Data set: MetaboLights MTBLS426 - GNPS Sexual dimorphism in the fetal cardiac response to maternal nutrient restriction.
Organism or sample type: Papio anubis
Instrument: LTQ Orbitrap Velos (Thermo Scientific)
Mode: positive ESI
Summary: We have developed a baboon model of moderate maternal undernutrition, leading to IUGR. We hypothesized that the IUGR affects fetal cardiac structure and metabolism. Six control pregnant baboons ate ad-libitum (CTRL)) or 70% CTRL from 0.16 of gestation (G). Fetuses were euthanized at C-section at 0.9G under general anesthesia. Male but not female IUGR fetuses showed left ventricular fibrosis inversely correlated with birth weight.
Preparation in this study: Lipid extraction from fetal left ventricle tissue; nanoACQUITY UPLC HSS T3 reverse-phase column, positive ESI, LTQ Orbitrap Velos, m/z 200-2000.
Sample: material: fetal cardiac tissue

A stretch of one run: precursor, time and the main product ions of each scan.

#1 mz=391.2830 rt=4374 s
71.0275 10
113.0431 25
148.9342 100
166.9465 25
261.0536 13
279.1283 91
373.3266 5

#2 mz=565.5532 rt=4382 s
113.0620 11
123.1350 9
126.9895 16
137.0493 8
141.1018 27
155.1513 25
169.1308 28
179.1601 6
183.1173 25
197.2095 16
211.1842 13
225.2854 9
239.2902 32
252.3025 9
253.2478 45
257.2829 16
281.2952 39
290.3284 6
291.2768 48
297.2878 51
307.3677 8
308.3785 11
309.3403 100
507.5060 6
519.4283 7
546.9724 11
547.6998 27
548.5356 16

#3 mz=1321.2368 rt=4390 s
511.5032 8
672.6892 17
918.8759 17
991.9147 15
999.8857 9
1016.9993 8
1019.1832 14
1020.5413 8
1035.9999 8
1069.7076 10
1106.5076 20
1110.9501 8
1146.0580 7
1205.5468 20
1219.2336 7
1229.6390 6
1258.8766 8
1261.5319 44
1262.4733 34
1272.4849 7
1275.4368 17
1277.0729 23
1278.5038 9
1285.4084 28
1292.4813 25
1302.7195 34
1303.5608 100
1304.5577 17

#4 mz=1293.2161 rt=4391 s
295.1996 6
407.2664 7
600.8327 12
617.8514 9
684.9405 5
760.9899 10
949.0526 6
967.1828 10
1041.6862 30
1042.5056 14
1043.1788 6
1052.8186 8
1065.8029 6
1082.0276 7
1110.1577 9
1153.0382 14
1199.6179 12
1205.5280 5
1224.6769 5
1233.7695 5
1234.5490 6
1237.4908 14
1252.3958 15
1259.5569 19
1266.8756 7
1275.5961 15
1276.5261 100
1277.4000 8

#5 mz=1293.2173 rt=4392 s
490.2947 7
504.4413 7
638.6541 10
666.8683 8
741.8298 11
788.8718 6
951.4140 18
1007.9619 6
1037.3018 6
1039.9714 5
1059.8054 18
1098.2771 17
1115.9454 23
1117.8643 13
1144.4667 7
1150.8792 14
1181.2542 9
1212.3171 6
1217.3005 8
1233.4283 23
1235.4741 9
1240.5466 8
1247.3375 31
1249.7388 25
1258.4846 20
1263.2494 7
1275.4999 100
1282.1479 16

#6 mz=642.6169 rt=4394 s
133.0946 7
181.1769 7
240.2605 5
275.2908 5
279.1744 13
285.3439 12
289.3569 7
314.0358 10
328.7905 8
376.2621 9
380.4142 6
425.4530 8
495.6737 8
525.7681 8
526.6137 9
535.5188 6
551.7876 9
555.5073 10
556.7031 6
565.3848 6
566.5577 31
582.5892 26
584.4730 19
614.7407 6
624.6678 100
625.7762 42
626.7684 8
633.2757 14

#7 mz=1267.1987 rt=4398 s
604.7455 34
639.6165 18
689.6406 21
761.7890 22
831.7878 27
834.7241 14
903.1512 17
964.3212 24
1011.1700 30
1014.2180 16
1038.6373 26
1053.1854 29
1079.1693 23
1082.4808 46
1105.2076 31
1179.4677 35
1180.3851 16
1193.5049 23
1196.5533 27
1203.0372 31
1204.6774 43
1209.1000 19
1226.2256 15
1230.7535 27
1231.6323 58
1248.2667 38
1249.4841 100
1250.4823 48

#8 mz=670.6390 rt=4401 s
283.2744 20
303.2179 52
369.9078 10
371.4555 11
383.3299 15
385.2561 9
397.4724 18
414.2480 11
425.3826 13
426.3727 11
463.4454 11
495.4631 16
523.7648 14
529.8854 9
555.6145 9
565.6368 24
592.4194 9
594.5367 18
602.8429 8
610.7188 17
611.6823 14
612.7576 21
634.7739 21
638.5438 9
652.1003 12
652.7960 100
653.7119 47
654.6288 22

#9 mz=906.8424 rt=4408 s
577.7063 5
603.7670 3
604.8157 12
605.7492 100
606.7684 16
607.7457 46
633.7323 6
889.9282 7

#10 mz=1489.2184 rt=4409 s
378.4117 43
602.5402 25
677.7365 13
745.6277 23
824.7986 66
831.9138 15
863.0957 47
878.8677 27
897.9458 44
935.0065 17
941.8304 52
1185.9031 29
1201.5161 34
1203.2155 53
1204.9935 28
1207.2306 15
1234.5347 30
1295.4440 31
1333.3029 26
1347.4519 37
1372.6279 75
1387.4523 32
1401.6990 28
1402.4972 31
1424.5824 42
1429.5038 33
1454.7551 32
1471.6422 100

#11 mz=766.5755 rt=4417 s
183.9778 79
493.5229 3
526.4266 11
625.5801 100
707.6146 12
723.5997 4

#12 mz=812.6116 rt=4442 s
183.9459 100
184.9915 9
752.7130 8
753.7448 11
754.6710 9
793.9281 3
794.8079 10

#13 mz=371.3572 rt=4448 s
135.0305 37
136.1066 43
147.0452 30
148.0356 38
149.0515 35
161.0588 43
162.1047 46
163.1179 30
176.1767 33
189.1250 31
190.1298 42
204.1588 48
205.2091 30
216.1608 43
220.2051 29
230.1756 36
234.2017 69
235.1800 33
243.2316 34
244.1795 100
245.1856 75
258.2061 58
259.3194 62
260.2624 56
261.2523 41
274.2589 27
275.2709 38
287.3545 29

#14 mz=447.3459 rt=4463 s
85.0230 27
99.0603 21
141.0619 94
148.9546 9
289.1565 100
307.1638 43
429.5125 4

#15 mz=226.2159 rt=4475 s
86.1046 85
94.0172 13
111.0503 5
137.1290 4
138.1776 16
140.1021 4
141.1512 16
142.0892 4
154.1979 6
155.1300 16
156.1036 3
163.2063 6
164.1673 11
166.1868 80
167.0750 32
169.1827 8
180.2215 30
184.0983 18
186.1165 8
198.2200 9
208.1856 100
209.1022 32

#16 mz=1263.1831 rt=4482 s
271.3163 4
327.3816 5
339.3892 4
341.3639 4
355.3490 5
407.3831 6
421.5050 4
451.4696 4
475.5781 4
477.6556 5
531.7606 6
545.6094 6
599.9121 4
613.6810 6
653.8145 5
681.7847 6
749.9451 7
755.9470 4
761.9047 4
818.0881 8
824.0688 7
886.0524 6
954.0669 8
1096.3082 4
1122.3630 5
1244.5933 4
1245.7012 10
1246.3643 100

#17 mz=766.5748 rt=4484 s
183.9879 63
526.5012 8
625.6497 100
707.6208 21
723.6442 4

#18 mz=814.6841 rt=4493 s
184.0371 100
185.0578 12
629.7865 4
673.7068 33
674.7319 8
691.6834 8
755.6921 21
756.8096 6
771.6630 36
772.7172 10
795.9822 4
796.8709 20
797.8375 4

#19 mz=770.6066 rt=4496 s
184.0013 15
627.6816 6
628.7516 10
629.6878 100
727.6470 4

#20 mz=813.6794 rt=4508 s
183.9977 100
185.0087 3
673.6684 5
753.6649 4
754.6888 5
755.6778 4
771.6696 10
795.7427 22

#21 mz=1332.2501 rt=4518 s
341.3575 4
449.5190 3
517.6989 5
545.7574 4
645.8994 3
824.1922 4
824.9808 3
887.2551 4
961.2250 4
1023.0291 9
1055.2761 3
1091.3094 4
1159.2662 8
1233.3436 5
1273.1134 4
1314.3955 18
1315.4724 100

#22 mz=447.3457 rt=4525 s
85.0402 24
99.0651 20
141.0640 79
148.9597 10
289.1318 100
307.2082 34

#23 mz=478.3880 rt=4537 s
127.0358 4
151.0468 5
171.0704 6
222.1026 5
304.2716 4
337.3236 18
351.3268 6
360.6685 4
389.3074 8
402.2447 7
406.1582 6
408.4991 7
415.2633 7
418.3873 24
419.4364 46
420.4041 36
421.3010 7
422.2502 4
423.2920 7
434.4602 5
442.3146 13
443.6607 9
446.1973 4
450.6942 5
451.6641 4
460.4080 100
461.4610 49
469.9935 7

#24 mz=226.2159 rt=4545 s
86.1115 39
113.1438 6
115.0558 5
123.1152 21
140.1639 20
143.0046 10
151.0558 22
152.1822 12
154.1849 9
155.1890 6
165.1738 6
166.2023 77
167.1269 30
168.1362 5
171.0809 3
173.1813 6
182.0163 5
183.1378 11
184.1268 17
184.9518 10
190.1295 6
191.1989 4
198.9069 14
208.1729 100
209.1143 31

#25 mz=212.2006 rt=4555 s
58.0603 3
83.0876 6
95.9981 5
112.0254 3
123.0785 4
126.1695 6
141.0956 8
149.1862 11
152.1264 44
153.1421 21
165.2150 20
169.0961 24
170.2144 15
177.1663 6
179.2047 25
194.2039 100

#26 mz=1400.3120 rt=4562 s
347.3575 3
415.4273 3
435.5280 3
452.8983 3
477.5182 3
493.6824 4
545.6636 6
577.8302 3
656.8995 3
756.1655 3
817.9099 4
819.0433 6
822.0397 4
823.9821 3
960.2720 3
1029.1017 4
1089.9409 4
1147.9811 6
1158.1593 4
1173.3053 4
1227.3896 8
1233.4108 3
1259.4052 4
1301.5562 5
1339.6490 3
1341.4752 3
1382.6797 16
1383.5081 100

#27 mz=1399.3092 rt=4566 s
327.3465 4
463.5580 5
487.6758 6
549.8630 4
577.7896 5
611.7437 4
631.7579 3
681.8330 7
756.0314 4
818.0223 4
954.1263 4
996.2291 4
1012.2994 3
1096.1838 4
1204.4415 3
1226.4645 4
1232.5786 4
1300.5428 5
1363.1315 3
1381.0128 3
1382.6123 100

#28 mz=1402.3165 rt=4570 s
381.4284 15
415.4602 15
422.5047 10
465.4410 13
503.8731 14
551.3784 20
573.5612 14
633.9392 15
659.5502 13
765.9109 12
795.8824 19
803.8733 22
805.9443 10
808.1073 17
823.9294 26
1092.1119 11
1129.0452 13
1147.4769 16
1174.5720 11
1186.7175 10
1220.7968 10
1289.3613 19
1317.1653 21
1341.0653 15
1370.2971 11
1383.8868 43
1384.7577 13
1385.5398 100

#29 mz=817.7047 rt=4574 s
184.0397 100
185.0297 22
186.1166 13
676.7841 16
757.8214 8
758.7352 46
773.8920 5
774.7176 13
799.8519 34
800.8618 3

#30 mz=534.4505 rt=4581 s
121.0734 13
132.0851 14
193.0798 12
204.1736 11
219.0017 25
227.1951 9
238.1969 9
238.7986 11
264.3003 25
279.2408 12
346.3384 21
378.7399 24
380.4553 25
423.4422 14
425.3149 24
437.4429 10
472.5322 17
473.5726 58
474.3221 45
476.1912 100
477.0457 26
477.6686 14
488.9609 16
491.4880 18
498.3515 41
499.2791 23
504.3995 24
526.2069 28
